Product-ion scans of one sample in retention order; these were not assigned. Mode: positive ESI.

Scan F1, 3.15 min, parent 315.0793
136.062; 30 | 137.143; 61 | 138.069; 55 | 154.021; 36 | 181.134; 30 | 182.071; 560
195.094; 36 | 211.098; 58 | 225.149; 35 | 239.123; 156 | 253.153; 81 | 256.215; 70
257.140; 1000 | 271.171; 94

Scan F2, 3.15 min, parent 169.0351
109.129; 51 | 111.120; 43 | 123.138; 94 | 125.134; 79 | 126.053; 94 | 127.067; 57
133.096; 42 | 136.976; 47 | 141.058; 1000 | 142.177; 33 | 151.068; 263 | 152.007; 431

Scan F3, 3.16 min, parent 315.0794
136.047; 31 | 137.121; 67 | 138.081; 52 | 154.026; 38 | 182.027; 540 | 195.005; 33
211.047; 52 | 225.096; 33 | 239.070; 163 | 253.112; 80 | 256.148; 79 | 257.114; 1000
271.103; 86 | 297.067; 28

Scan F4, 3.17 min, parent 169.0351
109.127; 52 | 125.103; 67 | 126.072; 80 | 127.061; 48 | 133.160; 30 | 137.005; 46
141.036; 1000 | 142.149; 29 | 151.095; 266 | 152.031; 399

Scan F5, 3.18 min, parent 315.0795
136.052; 29 | 137.149; 63 | 138.066; 55 | 154.050; 40 | 182.053; 551 | 195.077; 35
211.079; 60 | 225.127; 31 | 239.123; 152 | 253.146; 70 | 255.119; 31 | 256.209; 65
257.134; 1000 | 271.132; 88

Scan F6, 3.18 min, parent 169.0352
109.060; 57 | 111.115; 34 | 123.056; 75 | 125.056; 44 | 126.040; 86 | 127.012; 47
132.988; 31 | 136.994; 52 | 141.045; 1000 | 151.075; 263 | 152.020; 411

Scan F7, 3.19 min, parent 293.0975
102.134; 30 | 114.119; 35 | 132.143; 1000 | 134.176; 39 | 247.158; 731

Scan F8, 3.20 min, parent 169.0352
109.145; 44 | 111.088; 28 | 125.057; 51 | 126.027; 71 | 127.094; 56 | 133.050; 33
137.056; 50 | 141.030; 1000 | 142.048; 26 | 151.060; 235 | 152.004; 383

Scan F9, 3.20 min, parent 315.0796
137.103; 57 | 138.074; 52 | 154.033; 36 | 156.131; 31 | 182.028; 513 | 195.024; 39
211.060; 56 | 225.095; 31 | 239.081; 156 | 253.113; 74 | 255.055; 27 | 256.127; 62
257.119; 1000 | 271.099; 74

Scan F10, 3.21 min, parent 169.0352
109.072; 55 | 125.138; 59 | 126.041; 88 | 127.035; 52 | 133.151; 22 | 136.945; 53
141.037; 1000 | 142.145; 36 | 151.068; 236 | 152.003; 430

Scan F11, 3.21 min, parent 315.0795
136.096; 26 | 138.091; 61 | 154.019; 41 | 156.095; 28 | 182.069; 567 | 195.069; 36
211.117; 53 | 225.141; 38 | 239.137; 170 | 253.146; 73 | 256.174; 70 | 257.175; 1000
271.170; 84 | 297.200; 25

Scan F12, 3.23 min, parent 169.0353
109.147; 34 | 111.145; 28 | 123.120; 65 | 125.076; 73 | 126.064; 89 | 127.016; 57
133.039; 27 | 137.073; 44 | 141.036; 1000 | 141.992; 25 | 151.045; 258 | 152.028; 452

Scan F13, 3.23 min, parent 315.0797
137.131; 67 | 138.081; 56 | 154.049; 40 | 156.055; 33 | 182.067; 571 | 211.112; 54
225.082; 37 | 239.140; 180 | 253.143; 73 | 255.135; 32 | 256.177; 68 | 257.147; 1000
271.168; 100 | 297.108; 40

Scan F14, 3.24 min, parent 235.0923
160.163; 460 | 171.177; 139 | 189.159; 1000 | 199.109; 134

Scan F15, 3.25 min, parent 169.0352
109.024; 39 | 111.091; 30 | 123.138; 67 | 125.093; 64 | 127.112; 49 | 137.139; 61
141.058; 1000 | 142.078; 40 | 151.081; 198 | 152.008; 382

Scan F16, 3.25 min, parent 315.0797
137.170; 70 | 138.076; 52 | 154.017; 43 | 182.049; 545 | 195.170; 33 | 211.096; 58
225.124; 39 | 239.117; 175 | 253.171; 81 | 255.063; 32 | 256.190; 74 | 257.137; 1000
271.137; 86 | 297.118; 37

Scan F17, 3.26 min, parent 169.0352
109.081; 42 | 111.099; 31 | 123.133; 53 | 125.102; 43 | 126.036; 67 | 127.018; 48
133.091; 32 | 137.066; 43 | 141.018; 1000 | 141.963; 27 | 151.070; 202 | 151.993; 352

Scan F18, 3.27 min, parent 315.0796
137.172; 61 | 138.105; 56 | 154.027; 38 | 181.144; 33 | 182.057; 546 | 195.064; 33
211.112; 54 | 225.124; 37 | 239.134; 157 | 253.182; 75 | 256.148; 61 | 257.150; 1000
271.151; 91 | 297.143; 34

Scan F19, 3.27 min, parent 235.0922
132.165; 41 | 143.162; 22 | 160.113; 483 | 171.153; 142 | 179.097; 22 | 189.129; 1000
199.076; 146

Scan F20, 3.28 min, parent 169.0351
109.117; 42 | 123.090; 59 | 125.076; 55 | 126.081; 79 | 127.113; 49 | 133.104; 33
137.027; 35 | 141.056; 1000 | 142.040; 39 | 151.109; 224 | 152.032; 398

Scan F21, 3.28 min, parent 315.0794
136.073; 28 | 137.133; 68 | 138.042; 58 | 154.071; 37 | 182.044; 545 | 195.044; 33
211.062; 46 | 225.100; 37 | 239.088; 163 | 253.122; 73 | 256.173; 63 | 257.124; 1000
271.115; 99 | 297.178; 34

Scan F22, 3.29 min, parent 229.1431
88.093; 51 | 101.111; 23 | 111.103; 48 | 129.076; 327 | 141.125; 38 | 142.119; 192
147.058; 383 | 170.151; 20 | 183.045; 27 | 193.130; 133 | 211.118; 1000

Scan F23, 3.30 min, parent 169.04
123.153; 52 | 125.106; 40 | 126.080; 95 | 127.116; 46 | 133.153; 24 | 137.110; 23
141.078; 1000 | 142.082; 42 | 151.075; 193 | 152.044; 365

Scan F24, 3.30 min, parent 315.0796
137.160; 71 | 138.083; 64 | 154.121; 43 | 156.033; 34 | 182.047; 564 | 195.044; 40
211.064; 60 | 225.094; 40 | 239.092; 169 | 253.159; 75 | 256.130; 63 | 257.125; 1000
271.088; 85 | 297.034; 42

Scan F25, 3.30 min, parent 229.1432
70.081; 30 | 83.103; 45 | 111.098; 77 | 129.050; 305 | 141.116; 43 | 142.098; 172
147.053; 381 | 183.092; 25 | 193.117; 130 | 197.071; 20 | 201.132; 22 | 211.133; 1000

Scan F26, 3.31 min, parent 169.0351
109.131; 36 | 123.140; 66 | 125.120; 51 | 126.073; 76 | 127.108; 48 | 133.175; 26
137.043; 46 | 141.101; 1000 | 142.078; 31 | 151.111; 191 | 152.032; 378

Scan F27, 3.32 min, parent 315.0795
137.170; 60 | 138.123; 62 | 154.076; 43 | 156.060; 34 | 182.084; 554 | 211.114; 53
225.138; 36 | 239.133; 175 | 253.165; 87 | 256.171; 71 | 257.166; 1000 | 271.135; 97
283.230; 32 | 297.182; 38

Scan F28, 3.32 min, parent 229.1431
70.085; 43 | 83.118; 37 | 88.122; 54 | 101.140; 26 | 111.085; 63 | 129.070; 346
141.187; 41 | 142.120; 171 | 147.047; 372 | 183.110; 29 | 193.122; 105 | 197.053; 23
201.114; 22 | 211.128; 1000

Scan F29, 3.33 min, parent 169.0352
109.080; 36 | 111.056; 25 | 123.122; 58 | 125.076; 47 | 126.078; 77 | 127.051; 41
133.003; 21 | 137.107; 28 | 141.075; 1000 | 142.018; 33 | 151.049; 160 | 151.996; 361

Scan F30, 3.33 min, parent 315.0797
137.146; 65 | 138.076; 55 | 154.070; 39 | 181.146; 30 | 182.061; 573 | 195.033; 38
211.076; 59 | 225.144; 43 | 239.125; 178 | 253.124; 70 | 256.131; 66 | 257.141; 1000
271.113; 95 | 297.090; 38

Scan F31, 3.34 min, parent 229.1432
88.122; 44 | 111.113; 68 | 129.123; 351 | 141.133; 46 | 142.123; 176 | 147.093; 416
170.152; 24 | 183.163; 28 | 185.101; 22 | 193.114; 149 | 201.071; 28 | 211.167; 1000

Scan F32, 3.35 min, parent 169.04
109.103; 34 | 125.082; 42 | 126.135; 76 | 126.997; 42 | 137.024; 46 | 141.017; 1000
142.014; 41 | 151.031; 156 | 152.002; 347

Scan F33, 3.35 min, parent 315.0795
137.180; 59 | 138.108; 51 | 154.090; 39 | 182.072; 550 | 195.074; 33 | 211.101; 64
225.132; 43 | 239.128; 160 | 253.123; 79 | 255.210; 33 | 256.178; 64 | 257.174; 1000
271.191; 93 | 297.077; 39

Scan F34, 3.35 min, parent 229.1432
70.100; 30 | 101.123; 23 | 111.137; 65 | 129.078; 324 | 141.115; 52 | 142.121; 158
147.065; 374 | 170.121; 23 | 193.107; 121 | 201.073; 22 | 211.137; 1000

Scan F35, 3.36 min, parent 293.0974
132.159; 1000 | 134.097; 27 | 202.985; 22 | 247.181; 694 | 275.164; 23

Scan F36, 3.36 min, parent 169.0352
125.137; 42 | 126.051; 74 | 127.137; 49 | 133.079; 25 | 136.960; 41 | 141.064; 1000
142.116; 36 | 151.103; 164 | 152.014; 353

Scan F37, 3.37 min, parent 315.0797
137.152; 59 | 138.095; 60 | 154.067; 37 | 182.083; 562 | 195.105; 36 | 211.109; 60
225.106; 38 | 239.151; 167 | 253.176; 71 | 256.206; 71 | 257.162; 1000 | 257.799; 37
271.119; 106 | 283.225; 35

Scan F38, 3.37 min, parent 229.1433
70.095; 40 | 83.082; 37 | 88.075; 52 | 101.089; 21 | 111.049; 63 | 129.080; 335
141.032; 39 | 142.112; 182 | 147.034; 378 | 182.997; 26 | 193.097; 126 | 197.113; 30
201.009; 25 | 211.097; 1000

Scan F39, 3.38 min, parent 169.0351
109.109; 31 | 111.071; 27 | 123.079; 66 | 125.097; 40 | 126.096; 70 | 127.083; 47
133.073; 29 | 136.976; 38 | 141.011; 1000 | 142.049; 47 | 151.098; 173 | 151.979; 416

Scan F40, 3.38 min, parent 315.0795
137.157; 66 | 138.082; 59 | 154.065; 38 | 182.063; 557 | 195.098; 37 | 211.071; 55
225.150; 38 | 239.132; 159 | 253.160; 74 | 256.174; 70 | 257.146; 1000 | 271.158; 93
283.321; 34 | 297.118; 44

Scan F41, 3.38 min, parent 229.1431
71.099; 20 | 83.102; 45 | 111.091; 58 | 129.072; 347 | 141.082; 48 | 142.116; 135
147.094; 419 | 193.119; 115 | 211.136; 1000

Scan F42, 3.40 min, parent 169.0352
125.084; 43 | 126.065; 73 | 127.037; 53 | 133.152; 24 | 137.009; 32 | 141.064; 1000
142.075; 33 | 151.066; 133 | 152.008; 352

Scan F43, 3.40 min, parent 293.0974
114.155; 28 | 132.112; 1000 | 134.059; 40 | 247.091; 716 | 249.032; 22 | 275.159; 32

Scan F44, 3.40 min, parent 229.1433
101.133; 23 | 111.102; 68 | 129.068; 343 | 141.067; 38 | 142.078; 151 | 147.049; 391
183.004; 21 | 185.026; 21 | 193.083; 130 | 201.144; 23 | 211.081; 1000

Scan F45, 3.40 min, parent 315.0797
137.116; 57 | 138.085; 54 | 154.035; 37 | 182.046; 564 | 195.080; 33 | 211.079; 57
239.095; 168 | 253.100; 75 | 256.139; 68 | 257.133; 1000 | 269.109; 30 | 271.104; 100
283.249; 33 | 297.139; 35

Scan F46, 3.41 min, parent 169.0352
109.094; 33 | 123.093; 54 | 125.076; 39 | 126.077; 76 | 127.060; 52 | 133.070; 21
137.107; 37 | 141.047; 1000 | 142.111; 27 | 151.060; 167 | 152.002; 364

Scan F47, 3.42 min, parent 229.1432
70.087; 40 | 83.120; 48 | 88.077; 43 | 129.063; 325 | 141.079; 40 | 142.098; 165
147.062; 415 | 185.128; 24 | 193.098; 121 | 211.108; 1000

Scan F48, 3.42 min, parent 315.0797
137.139; 70 | 138.079; 62 | 153.997; 45 | 182.029; 575 | 195.048; 36 | 211.094; 59
225.189; 36 | 239.105; 163 | 253.110; 74 | 256.181; 74 | 257.146; 1000 | 271.133; 86
283.223; 47 | 297.174; 42

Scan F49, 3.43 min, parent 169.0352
123.096; 54 | 125.137; 44 | 126.049; 89 | 127.111; 49 | 137.063; 41 | 141.002; 1000
141.963; 39 | 151.014; 154 | 151.985; 376

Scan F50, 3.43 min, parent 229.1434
70.080; 32 | 83.101; 40 | 101.133; 22 | 111.085; 67 | 129.078; 359 | 141.066; 50
142.081; 171 | 147.057; 438 | 183.004; 23 | 185.113; 23 | 193.066; 114 | 197.009; 33
201.060; 27 | 211.113; 1000

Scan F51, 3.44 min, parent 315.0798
137.144; 74 | 138.102; 60 | 154.078; 41 | 182.060; 556 | 195.040; 37 | 211.109; 57
225.197; 36 | 239.134; 170 | 253.132; 71 | 256.208; 81 | 257.137; 1000 | 271.150; 88
283.275; 36 | 297.161; 44

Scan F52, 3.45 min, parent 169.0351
109.137; 32 | 123.129; 46 | 125.100; 28 | 126.026; 93 | 127.041; 45 | 137.071; 26
141.006; 1000 | 142.057; 50 | 151.058; 141 | 151.981; 343

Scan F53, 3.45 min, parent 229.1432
70.054; 37 | 83.111; 41 | 88.107; 52 | 101.120; 26 | 111.114; 70 | 129.089; 343
141.068; 49 | 142.093; 148 | 147.072; 432 | 183.090; 26 | 185.031; 23 | 193.134; 130
201.118; 24 | 211.118; 1000

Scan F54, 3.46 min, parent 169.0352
109.088; 36 | 123.078; 60 | 125.118; 51 | 126.036; 63 | 127.036; 48 | 137.022; 34
141.044; 1000 | 142.009; 38 | 151.078; 151 | 152.004; 355

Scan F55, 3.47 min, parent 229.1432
70.095; 28 | 88.117; 37 | 101.114; 30 | 111.109; 57 | 129.085; 281 | 141.097; 40
142.097; 128 | 147.055; 371 | 193.088; 106 | 211.142; 1000

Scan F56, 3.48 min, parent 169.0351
109.093; 31 | 126.092; 75 | 127.163; 45 | 137.132; 33 | 141.085; 1000 | 142.059; 42
151.058; 115 | 152.067; 391

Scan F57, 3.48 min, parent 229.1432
83.117; 38 | 111.117; 50 | 129.101; 342 | 141.126; 48 | 142.141; 152 | 147.074; 417
183.080; 21 | 193.133; 129 | 197.068; 25 | 201.162; 23 | 211.116; 1000

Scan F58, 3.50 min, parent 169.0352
109.103; 37 | 123.096; 41 | 125.106; 49 | 126.047; 86 | 127.010; 56 | 133.133; 25
137.076; 37 | 141.015; 1000 | 142.092; 34 | 151.081; 149 | 152.002; 379

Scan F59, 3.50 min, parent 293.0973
132.160; 1000 | 202.991; 31 | 247.159; 701 | 249.129; 27 | 275.153; 41

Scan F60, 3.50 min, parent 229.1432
111.142; 63 | 129.109; 331 | 141.124; 35 | 142.122; 133 | 147.102; 391 | 183.045; 21
193.117; 126 | 211.163; 1000

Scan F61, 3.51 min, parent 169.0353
109.023; 35 | 125.078; 70 | 126.084; 90 | 127.031; 53 | 137.108; 30 | 141.042; 1000
142.158; 34 | 151.091; 147 | 152.008; 371

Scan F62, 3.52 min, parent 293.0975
114.147; 34 | 203.019; 34 | 247.176; 1000 | 249.101; 31 | 275.170; 63

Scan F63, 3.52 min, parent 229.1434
70.096; 30 | 83.084; 42 | 88.072; 42 | 101.102; 24 | 111.047; 68 | 129.062; 324
141.109; 38 | 142.090; 139 | 147.038; 385 | 193.090; 115 | 201.045; 27 | 211.079; 1000

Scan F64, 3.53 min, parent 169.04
109.090; 31 | 123.114; 57 | 125.088; 65 | 126.049; 82 | 127.027; 61 | 133.132; 27
137.042; 45 | 141.047; 1000 | 142.072; 29 | 151.082; 157 | 151.993; 384

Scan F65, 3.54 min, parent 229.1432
83.109; 42 | 88.086; 52 | 111.064; 72 | 129.074; 339 | 141.090; 43 | 142.119; 148
147.070; 438 | 193.104; 121 | 197.043; 25 | 211.096; 1000

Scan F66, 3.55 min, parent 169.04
123.100; 85 | 125.058; 66 | 126.061; 77 | 127.040; 69 | 137.116; 38 | 141.039; 1000
142.011; 39 | 151.071; 195 | 152.033; 354

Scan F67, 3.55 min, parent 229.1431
111.106; 60 | 129.094; 328 | 141.104; 39 | 142.121; 133 | 147.075; 415 | 170.157; 21
193.121; 127 | 211.150; 1000

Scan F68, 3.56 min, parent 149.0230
104.990; 22 | 107.099; 107 | 116.996; 53 | 119.091; 36 | 120.103; 40 | 121.008; 1000
131.034; 447 | 132.034; 38

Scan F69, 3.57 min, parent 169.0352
109.147; 44 | 111.104; 38 | 123.066; 70 | 125.063; 64 | 126.039; 87 | 127.121; 85
133.081; 25 | 137.009; 56 | 141.034; 1000 | 142.005; 33 | 150.163; 22 | 151.046; 181
152.011; 347

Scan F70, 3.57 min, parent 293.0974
132.158; 1000 | 134.106; 26 | 202.970; 35 | 247.120; 768 | 249.077; 26 | 275.060; 52

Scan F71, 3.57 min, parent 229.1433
111.111; 64 | 129.088; 315 | 141.107; 31 | 142.148; 115 | 147.108; 401 | 183.104; 24
193.128; 119 | 197.081; 21 | 200.950; 22 | 211.188; 1000

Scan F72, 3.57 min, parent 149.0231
93.082; 61 | 103.112; 20 | 104.991; 26 | 107.125; 120 | 117.045; 47 | 119.023; 24
120.091; 55 | 121.004; 1000 | 130.103; 24 | 131.025; 495 | 132.021; 47 | 132.965; 24

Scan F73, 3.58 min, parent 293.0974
86.108; 40 | 102.111; 27 | 114.100; 27 | 132.116; 1000 | 134.083; 36 | 202.944; 39
247.073; 746 | 249.036; 28 | 275.173; 58

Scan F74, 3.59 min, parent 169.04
123.138; 96 | 125.071; 79 | 126.151; 74 | 127.070; 90 | 133.126; 36 | 137.058; 58
141.049; 1000 | 142.080; 30 | 151.051; 247 | 152.018; 365

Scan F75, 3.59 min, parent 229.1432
70.081; 32 | 88.110; 51 | 111.080; 52 | 129.071; 314 | 141.075; 45 | 142.088; 153
147.047; 404 | 193.084; 113 | 201.005; 22 | 211.127; 1000

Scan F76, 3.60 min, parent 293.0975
114.140; 25 | 132.142; 1000 | 134.099; 32 | 202.958; 42 | 247.095; 723 | 247.743; 25
249.150; 29 | 275.136; 61

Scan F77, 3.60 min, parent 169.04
109.080; 71 | 111.131; 44 | 123.102; 102 | 125.066; 77 | 126.114; 86 | 127.057; 96
133.036; 29 | 137.030; 51 | 141.029; 1000 | 142.081; 28 | 151.068; 249 | 152.026; 353

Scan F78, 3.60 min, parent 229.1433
111.115; 67 | 129.117; 338 | 141.155; 44 | 142.175; 137 | 147.109; 385 | 185.131; 24
193.159; 116 | 197.116; 23 | 211.138; 1000

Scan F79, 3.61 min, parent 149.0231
93.126; 68 | 103.126; 22 | 105.040; 35 | 106.017; 23 | 117.003; 52 | 119.001; 27
120.077; 46 | 121.011; 1000 | 130.107; 27 | 131.058; 511 | 132.006; 32 | 133.075; 23

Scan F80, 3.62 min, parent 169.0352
109.113; 54 | 111.081; 50 | 123.137; 110 | 125.070; 92 | 126.043; 83 | 127.024; 133
133.069; 41 | 137.066; 56 | 141.075; 1000 | 141.993; 29 | 151.053; 304 | 152.036; 365

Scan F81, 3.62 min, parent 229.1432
88.109; 40 | 111.141; 63 | 129.119; 370 | 141.122; 45 | 142.150; 126 | 147.075; 393
182.960; 22 | 184.902; 24 | 193.135; 107 | 197.116; 24 | 201.132; 23 | 211.178; 1000

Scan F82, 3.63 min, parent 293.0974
202.997; 59 | 247.173; 1000 | 249.089; 56 | 275.067; 88

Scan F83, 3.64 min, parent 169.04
95.130; 25 | 109.079; 80 | 111.132; 52 | 123.106; 153 | 125.062; 103 | 126.042; 86
127.050; 122 | 133.039; 45 | 137.152; 68 | 139.098; 22 | 141.072; 1000 | 142.091; 28
151.090; 335 | 152.022; 368

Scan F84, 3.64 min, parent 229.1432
70.103; 26 | 111.092; 56 | 129.072; 310 | 141.065; 32 | 142.098; 122 | 147.051; 379
183.028; 25 | 185.076; 23 | 193.099; 111 | 197.062; 20 | 201.063; 22 | 211.139; 1000

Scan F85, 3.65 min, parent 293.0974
132.156; 1000 | 134.120; 34 | 202.971; 51 | 247.117; 768 | 249.055; 32 | 275.146; 56

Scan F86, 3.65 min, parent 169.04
95.106; 23 | 99.097; 22 | 109.097; 91 | 111.089; 72 | 123.098; 168 | 125.151; 119
126.059; 73 | 127.027; 171 | 132.984; 52 | 137.028; 83 | 141.028; 1000 | 142.002; 38
151.067; 361 | 152.031; 390

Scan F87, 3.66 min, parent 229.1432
83.120; 37 | 88.098; 52 | 111.096; 68 | 129.075; 343 | 141.092; 50 | 142.106; 131
147.078; 401 | 182.982; 21 | 185.085; 26 | 193.114; 115 | 200.976; 32 | 211.137; 1000

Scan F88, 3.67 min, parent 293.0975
114.144; 27 | 132.146; 1000 | 134.083; 34 | 202.954; 51 | 247.131; 768 | 249.088; 40
275.090; 76

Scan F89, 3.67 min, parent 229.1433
70.074; 30 | 83.088; 40 | 88.098; 42 | 111.061; 65 | 129.096; 326 | 141.151; 52
142.092; 124 | 147.062; 433 | 193.133; 126 | 197.093; 23 | 200.945; 23 | 211.088; 1000

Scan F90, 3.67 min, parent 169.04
109.115; 116 | 123.156; 199 | 125.083; 128 | 126.052; 89 | 127.051; 185 | 133.067; 49
137.066; 96 | 141.073; 1000 | 142.051; 27 | 150.125; 33 | 151.098; 414 | 152.065; 336

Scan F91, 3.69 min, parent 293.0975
132.161; 1000 | 134.113; 36 | 159.195; 26 | 202.950; 62 | 228.989; 25 | 247.092; 792
249.066; 35 | 265.150; 23 | 275.066; 74

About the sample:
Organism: Homo sapiens
Acquired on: LTQ Orbitrap Velos (Thermo Scientific)
Preparation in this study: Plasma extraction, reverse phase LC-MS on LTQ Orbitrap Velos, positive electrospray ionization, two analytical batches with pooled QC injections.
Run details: material: maternal plasma
Dataset: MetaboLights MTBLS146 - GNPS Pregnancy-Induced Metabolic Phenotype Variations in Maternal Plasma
